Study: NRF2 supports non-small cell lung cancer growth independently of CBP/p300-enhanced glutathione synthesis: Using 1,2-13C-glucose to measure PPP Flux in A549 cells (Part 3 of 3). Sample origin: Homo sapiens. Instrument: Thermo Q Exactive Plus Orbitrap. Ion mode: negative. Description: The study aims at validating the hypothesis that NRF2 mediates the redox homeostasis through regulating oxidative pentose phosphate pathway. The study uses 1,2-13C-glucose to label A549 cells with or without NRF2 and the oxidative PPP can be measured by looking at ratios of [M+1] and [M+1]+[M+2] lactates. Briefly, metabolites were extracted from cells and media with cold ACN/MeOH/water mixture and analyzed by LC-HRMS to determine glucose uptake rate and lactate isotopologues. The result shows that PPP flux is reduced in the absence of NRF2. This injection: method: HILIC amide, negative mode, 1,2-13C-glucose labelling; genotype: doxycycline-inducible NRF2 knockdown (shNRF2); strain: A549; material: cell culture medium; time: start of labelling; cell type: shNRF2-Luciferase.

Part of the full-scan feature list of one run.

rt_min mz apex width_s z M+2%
0.13 131.035 1.4e6 1 - -
0.13 92.024 1.3e6 1 - -
0.13 117.019 8.6e5 1 - -
0.13 91.029 8.3e5 1 - -
0.13 107.035 6.9e5 1 - -
0.13 115.920 4.9e5 1 - -
0.13 145.050 4.6e5 1 - -
0.13 122.035 4.5e5 1 - -
0.13 157.050 3.3e5 1 - -
0.13 143.035 3.2e5 1 - -
0.13 124.051 2.0e5 1 - -
0.13 170.046 1.4e5 1 - -
0.13 142.026 1.3e5 1 - -
0.13 154.026 9.9e4 2 - -
0.14 83.024 1.5e6 1 - -
0.14 121.999 9.0e5 1 - -
0.14 99.019 7.4e5 1 - -
0.14 112.998 7.1e5 1 - -
0.14 72.992 6.1e5 2 - -
0.14 68.013 6.1e5 1 - -
0.14 109.999 5.7e5 1 - -
0.14 105.988 5.4e5 1 - -
0.14 72.008 4.8e5 13 - -
0.14 100.003 4.7e5 1 - -
0.14 112.014 4.3e5 1 - -
0.14 124.014 4.2e5 1 - -
0.14 86.023 4.2e5 12 - -
0.14 96.008 4.2e5 2 - -
0.14 125.899 4.1e5 1 - -
0.14 84.008 3.8e5 1 - -
0.14 95.024 3.7e5 2 - -
0.14 111.019 3.3e5 1 - -
0.14 113.993 3.0e5 1 - -
0.14 65.997 2.8e5 1 - -
0.14 108.019 2.8e5 1 - -
0.14 97.040 2.2e5 2 - -
0.14 123.019 2.0e5 1 - -
0.14 138.030 2.0e5 1 - -
0.14 114.019 1.9e5 5 - -
0.14 113.035 1.8e5 2 - -
0.14 127.014 1.7e5 1 - -
0.14 126.030 1.6e5 1 - -
0.14 147.946 1.6e5 2 - -
0.14 124.998 1.6e5 1 - -
0.14 125.035 1.5e5 2 - -
0.14 136.014 1.3e5 3 - -
0.14 152.009 1.2e5 1 - -
0.14 163.025 1.2e5 1 - -
0.14 112.003 1.2e5 3 - -
0.14 171.957 1.2e5 1 - -
0.14 139.014 1.2e5 2 - -
0.14 84.019 1.1e5 2 - -
0.14 136.998 1.0e5 2 - -
0.14 137.035 1.0e5 6 - -
0.14 140.009 9.3e4 2 - -
0.14 123.901 8.3e5 2 - -
0.14 137.023 5.5e5 1 - -
0.14 75.008 4.4e5 2 - -
0.14 129.055 3.7e5 1 - -
0.14 88.003 3.6e5 1 - -
0.14 143.070 3.2e5 1 - -
0.14 101.023 2.6e5 1 - -
0.14 157.086 2.2e5 2 - -
0.14 89.023 2.1e5 2 - -
0.14 116.034 1.8e5 1 - -
0.14 229.050 1.7e5 1 - -
0.14 103.039 1.6e5 1 - -
0.14 213.056 1.2e5 1 - -
0.14 93.033 1.2e5 1 - -
0.14 135.044 1.1e5 2 - -
0.14 102.019 1.1e5 1 - -
0.14 126.055 1.1e5 2 - -
0.14 144.066 1.1e5 1 - -
0.14 173.081 1.1e5 1 - -
0.14 127.896 1.0e5 2 - -
0.14 130.050 1.0e5 1 - -
0.14 128.009 1.0e5 2 - -
0.14 169.086 9.8e4 2 - -
0.15 119.034 1.4e6 1 - -
0.15 127.000 1.2e6 1 - -
0.15 134.046 9.9e5 1 - -
0.15 98.024 8.5e5 3 1 -
0.15 232.975 4.8e5 2 - -
0.15 169.877 3.1e5 6 - -
0.15 346.872 2.6e5 2 - -
0.15 112.039 2.5e5 3 - -
0.15 348.870 2.2e5 2 - -
0.15 87.008 2.1e5 2 - -
0.15 201.025 1.9e5 8 - -
0.15 110.024 1.7e5 5 - -
0.15 134.864 1.6e5 2 - -
0.15 248.850 1.6e5 1 - -
0.15 103.002 1.6e5 1 - -
0.15 143.991 1.5e5 1 - -
0.15 268.942 1.5e5 1 - -
0.15 148.906 1.3e5 2 - -
0.15 163.907 1.2e5 2 - -
0.15 96.959 1.1e5 2 - -
0.15 185.081 1.1e5 1 - -
0.15 99.044 1.0e5 2 - -
0.15 143.020 9.8e4 2 - -
0.15 138.019 9.6e4 3 - -
0.15 139.998 9.5e4 4 - -
0.15 130.991 1.3e6 6 - -
0.15 73.028 8.6e5 3 - -
0.15 339.904 7.6e5 3 - -
0.15 249.099 3.9e5 2 - -
0.15 560.876 3.8e5 2 - -
0.15 257.939 2.9e5 2 - -
0.15 132.867 2.6e5 2 - -
0.15 135.019 2.5e5 11 - -
0.15 137.009 1.7e5 6 - -
0.15 370.916 1.5e5 2 - -
0.15 259.936 1.2e5 1 - -
0.15 129.990 1.1e5 6 - -
0.15 63.991 1.1e5 2 - -
0.15 176.843 1.0e5 10 - -
0.15 178.843 9.5e4 5 - -
0.16 562.874 1.6e5 2 - -
0.17 69.008 1.3e6 2 - -
0.17 248.847 5.2e5 3 - -
0.17 127.050 1.0e5 8 - -
0.18 134.046 1.0e6 2 1 16
0.18 83.024 9.5e5 1 - -
0.18 109.040 6.4e5 1 - -
0.18 107.035 4.5e5 1 - -
0.18 132.056 4.2e5 2 - -
0.18 145.051 3.6e5 1 - -
0.18 124.050 3.3e5 2 - -
0.18 92.024 3.0e5 1 - -
0.18 120.056 2.7e5 2 - -
0.18 123.055 2.5e5 22 - -
0.18 110.035 2.4e5 1 - -
0.18 131.035 2.1e5 1 - -
0.18 186.078 1.9e5 1 - -
0.18 157.050 1.9e5 1 - -
0.18 171.066 1.7e5 1 - -
0.18 82.040 1.7e5 1 - -
0.18 105.045 1.6e5 1 - -
0.18 116.024 1.4e5 2 - -
0.18 73.028 1.0e6 2 1 -
0.18 101.982 1.7e5 3 - -
0.18 128.034 1.2e5 5 - -
0.19 117.928 1.5e6 2 1 -
0.19 101.060 9.0e5 21 - -
0.19 202.987 6.0e5 48 - -
0.19 116.933 2.0e5 3 - -
0.19 118.917 1.0e5 3 - -
0.20 327.087 1.1e5 4 - -
0.20 249.100 5.1e5 3 - -
0.20 188.971 1.5e5 16 - -
0.20 156.944 1.2e5 7 - -
0.20 100.039 1.0e5 13 - -
0.20 113.060 9.4e4 12 - -
0.21 87.044 8.2e5 15 - -
0.21 99.924 1.9e5 4 - -
0.21 147.011 1.5e5 30 - -
0.21 62.003 1.3e5 4 - -
0.21 101.982 1.2e5 4 - -
0.21 116.968 1.0e5 3 - -
0.21 116.923 9.7e4 4 - -
0.21 134.046 9.0e5 2 - -
0.21 85.003 4.4e5 14 - -
0.22 119.034 1.3e6 4 - -
0.22 85.028 2.2e5 8 - -
0.22 71.013 1.6e5 24 - -
0.22 94.029 1.1e5 5 - -
0.22 73.028 9.3e5 2 - -
0.23 248.846 4.8e5 3 - -
0.23 61.971 1.3e5 2 - -
0.23 398.124 1.1e5 3 - -
0.23 134.046 8.8e5 3 - -
0.25 158.938 1.8e6 17 - -
0.25 130.991 8.6e5 35 - -
0.25 115.075 7.7e5 9 - -
0.25 172.957 7.6e5 9 - -
0.25 129.091 5.9e5 9 - -
0.25 249.100 4.7e5 3 - -
0.25 135.894 2.5e5 18 - -
0.25 99.044 1.1e5 5 - -
0.25 119.034 1.3e6 3 - -
0.25 106.040 1.1e6 1 - -
0.25 99.924 1.9e5 2 - -
0.27 116.923 1.2e5 6 - -
0.27 201.906 1.2e5 8 - -
0.28 126.904 1.6e5 3 - -
0.28 118.932 1.4e5 7 - -
0.29 127.001 6.8e5 2 - -
0.30 134.046 8.9e5 3 - -
0.30 248.998 9.6e4 11 - -
0.30 116.930 3.4e5 2 1 -
0.30 237.952 1.2e5 9 - -
0.30 124.990 1.1e5 6 - -
0.30 106.040 9.1e5 1 - -
0.30 327.058 1.4e5 13 - -
0.31 116.923 1.2e5 2 - -
0.31 101.034 1.1e5 3 - -
0.31 121.943 9.6e4 2 - -
0.31 119.034 1.4e6 5 - -
0.31 235.953 9.5e5 44 - -
0.31 73.028 8.4e5 31 1 -
0.31 115.075 7.8e5 9 1 -
0.31 249.100 5.4e5 3 - -
0.31 116.968 1.3e5 3 - -
0.32 134.046 9.4e5 2 - -
0.32 115.002 2.2e5 12 - -
0.32 248.994 1.6e5 7 - -
0.32 106.040 8.1e5 1 - -
0.32 107.035 1.3e5 3 - -
0.33 142.974 1.5e5 29 - -
0.33 425.124 1.4e5 27 - -
0.33 171.873 9.9e4 9 - -
0.34 69.008 1.5e6 2 - -
0.34 134.046 8.3e5 3 - -
0.34 248.984 7.0e5 25 - -
0.34 248.846 5.0e5 3 - -
0.34 99.925 2.2e5 6 - -
0.34 116.923 1.1e5 2 - -
0.35 169.123 1.0e5 23 - -
0.35 119.034 1.2e6 1 - -
0.35 61.020 1.5e5 2 - -
0.36 302.055 1.2e5 22 - -
0.37 91.029 7.1e5 6 - -
0.37 95.024 1.5e5 16 - -
0.37 116.968 1.3e5 3 - -
0.37 249.100 4.8e5 3 - -
0.37 604.851 1.2e5 9 - -
0.38 69.008 1.5e6 5 - -
0.39 134.046 9.1e5 3 - -
0.39 106.040 8.2e5 1 - -
0.39 91.029 7.4e5 9 1 -
0.39 156.990 8.1e5 26 1 -
0.39 248.846 5.2e5 3 - -
0.39 85.028 1.7e5 13 - -
0.39 116.886 1.4e5 2 - -
0.39 116.923 1.3e5 3 - -
0.41 106.040 1.1e6 1 - -
0.42 249.100 5.6e5 4 - -
0.42 116.968 1.6e5 4 - -
0.42 116.923 1.5e5 4 - -
0.43 106.040 6.1e5 1 - -
0.43 248.990 3.0e5 21 - -
0.43 99.925 2.3e5 6 - -
0.43 248.994 1.2e5 2 - -
0.44 248.985 6.7e5 53 - -
0.44 120.037 1.1e5 10 - -
0.44 127.000 6.9e5 3 - -
0.44 248.998 9.6e4 4 - -
0.45 119.034 1.5e6 10 - -
0.45 119.946 1.9e5 37 - -
0.45 66.017 1.7e5 10 - -
0.45 116.886 1.6e5 3 - -
0.45 116.923 1.2e5 3 - -
0.46 114.933 1.0e6 5 - -
0.46 248.846 5.4e5 4 - -
0.46 292.946 1.4e5 39 - -
0.46 197.093 1.1e5 5 - -
0.46 116.924 9.6e4 2 - -
0.46 154.946 1.6e5 37 - -
0.47 354.086 1.1e5 22 - -
0.48 99.924 1.7e5 1 - -
0.48 328.071 1.0e5 6 - -
0.48 107.035 3.7e5 1 - -
0.48 145.050 2.0e5 2 - -
0.48 132.056 1.9e5 1 - -
0.48 105.045 1.6e5 3 - -
0.48 131.035 1.2e5 2 - -
0.48 159.066 1.2e5 1 - -
0.48 134.046 8.6e5 10 - -
0.48 249.100 5.0e5 4 - -
0.48 116.923 1.2e5 1 - -
0.50 116.923 1.6e5 2 - -
0.51 116.932 1.7e5 31 - -
0.51 222.968 1.2e5 12 - -
0.51 237.952 1.2e5 3 - -
0.51 268.094 9.6e4 5 - -
0.51 118.926 6.2e5 22 - -
0.51 248.846 4.9e5 3 - -
0.51 99.925 2.3e5 4 - -
0.52 107.035 2.4e5 1 - -
0.52 130.040 1.1e5 1 - -
0.52 122.035 1.1e5 1 - -
0.52 124.050 1.1e5 1 - -
0.52 60.019 2.3e5 1 - -
0.52 278.001 2.0e5 43 - -
0.52 248.998 1.0e5 7 - -
0.54 249.100 5.1e5 5 - -
0.54 118.932 1.7e5 11 - -
0.54 116.923 1.5e5 3 - -
0.54 116.968 1.5e5 4 - -
0.54 209.934 1.1e5 12 - -
0.55 116.887 1.5e5 2 - -
0.55 116.923 1.3e5 5 - -
0.55 288.909 9.5e4 16 - -
0.56 106.040 8.7e5 1 - -
0.58 127.001 6.5e5 1 - -
0.58 99.925 2.7e5 3 - -
0.58 274.881 1.0e5 21 - -
0.58 146.907 9.4e4 3 - -
0.59 248.846 5.0e5 3 - -
0.60 248.956 3.1e5 48 - -
0.60 287.984 1.1e5 20 - -
0.61 106.040 5.3e5 1 - -
0.61 293.176 9.4e4 15 - -
0.62 62.003 9.5e4 4 - -
0.62 249.100 5.1e5 3 - -
0.62 99.924 2.2e5 3 - -
0.62 116.968 1.4e5 3 - -
0.63 127.001 7.3e5 1 1 -
0.63 116.923 1.4e5 7 - -
0.63 119.016 1.2e6 33 - -
0.63 165.018 1.1e6 29 - -
0.63 195.905 8.9e5 42 - -
0.63 172.957 8.3e5 49 - -
0.63 208.934 7.5e5 38 - -
0.63 118.926 5.8e5 11 - -
0.63 313.931 3.6e5 42 - -
0.63 95.951 1.3e5 23 - -
0.63 171.873 1.3e5 2 - -
0.63 248.948 9.9e4 1 - -
0.64 272.883 1.0e6 42 - -
0.64 350.861 1.6e5 17 - -
0.65 114.933 1.1e6 4 - -
0.65 135.970 1.1e6 31 - -
0.65 248.846 5.9e5 3 - -
0.65 305.082 4.9e5 3 1 -
0.65 196.994 2.6e5 46 - -
0.65 169.877 2.1e5 3 - -
0.65 116.886 1.7e5 3 - -
0.65 116.924 1.4e5 5 - -
0.65 248.998 1.2e5 3 - -
0.65 129.018 1.0e5 2 - -
0.65 173.003 1.8e5 3 - -
0.67 141.091 1.0e5 6 - -
0.67 249.099 5.2e5 5 - -
0.67 99.924 2.1e5 2 - -
0.67 116.968 1.6e5 3 - -
0.68 134.046 7.6e5 38 - -
0.68 196.903 2.3e5 32 - -
0.68 107.035 1.9e5 1 - -
0.68 116.933 1.8e5 14 - -
0.69 119.034 1.6e6 19 - -
0.69 156.004 1.9e5 35 - -
0.69 116.923 1.4e5 5 - -
0.69 62.003 1.1e5 6 - -
0.69 213.055 3.5e5 3 1 -
0.69 248.994 1.3e5 4 - -
0.69 116.971 9.3e4 2 - -
0.71 286.912 1.7e5 35 - -
0.71 127.001 6.4e5 2 - -
0.72 112.954 1.5e5 6 - -
0.73 248.846 5.1e5 5 - -
0.73 157.005 1.0e5 2 - -
0.75 127.000 9.7e5 3 1 -
0.75 210.931 3.1e5 36 - -
0.75 232.925 2.9e5 42 - -
0.75 314.930 1.6e5 38 - -
0.75 130.956 1.0e5 16 - -
0.75 119.016 1.2e6 8 - -
0.75 165.018 1.0e6 7 1 -
0.75 249.100 5.3e5 3 - -
0.75 248.990 2.8e5 19 - -
0.75 99.924 2.5e5 5 - -
0.75 248.952 1.5e5 28 - -
0.75 290.894 1.1e5 9 - -
0.76 115.003 2.1e5 21 - -
0.77 109.039 4.3e5 1 - -
0.77 107.035 3.3e5 1 - -
0.77 145.050 2.3e5 1 - -
0.77 124.050 2.2e5 1 - -
0.77 92.024 2.1e5 2 - -
0.77 132.056 1.9e5 2 - -
0.77 120.056 1.5e5 2 - -
0.77 136.050 1.4e5 2 - -
0.77 131.035 1.4e5 2 - -
0.77 118.040 1.3e5 2 - -
0.77 159.066 1.3e5 1 - -
0.78 248.846 5.0e5 3 - -
0.79 106.040 8.2e5 1 - -
0.81 165.018 1.0e6 10 - -
0.81 249.100 4.6e5 3 - -
0.81 474.286 1.1e5 3 - -
0.81 273.127 4.5e5 4 2 -
0.81 99.924 3.1e5 2 - -
0.82 105.959 4.0e5 3 - -
0.82 169.877 2.3e5 19 - -
0.82 473.283 2.8e5 3 - -
0.83 321.210 2.4e5 3 - -
0.83 99.924 2.1e5 1 - -
0.83 98.948 2.0e5 3 - -
0.83 256.961 1.4e5 34 - -
0.84 116.923 1.3e5 6 - -
0.84 279.164 1.0e5 4 - -
0.84 350.126 9.5e4 3 - -
0.85 339.200 9.4e5 3 1 -
0.85 192.911 3.1e5 39 - -
0.85 439.113 1.6e5 3 - -
0.85 309.174 1.7e5 3 - -
0.85 216.853 1.5e5 3 - -
0.85 259.955 1.1e5 3 - -
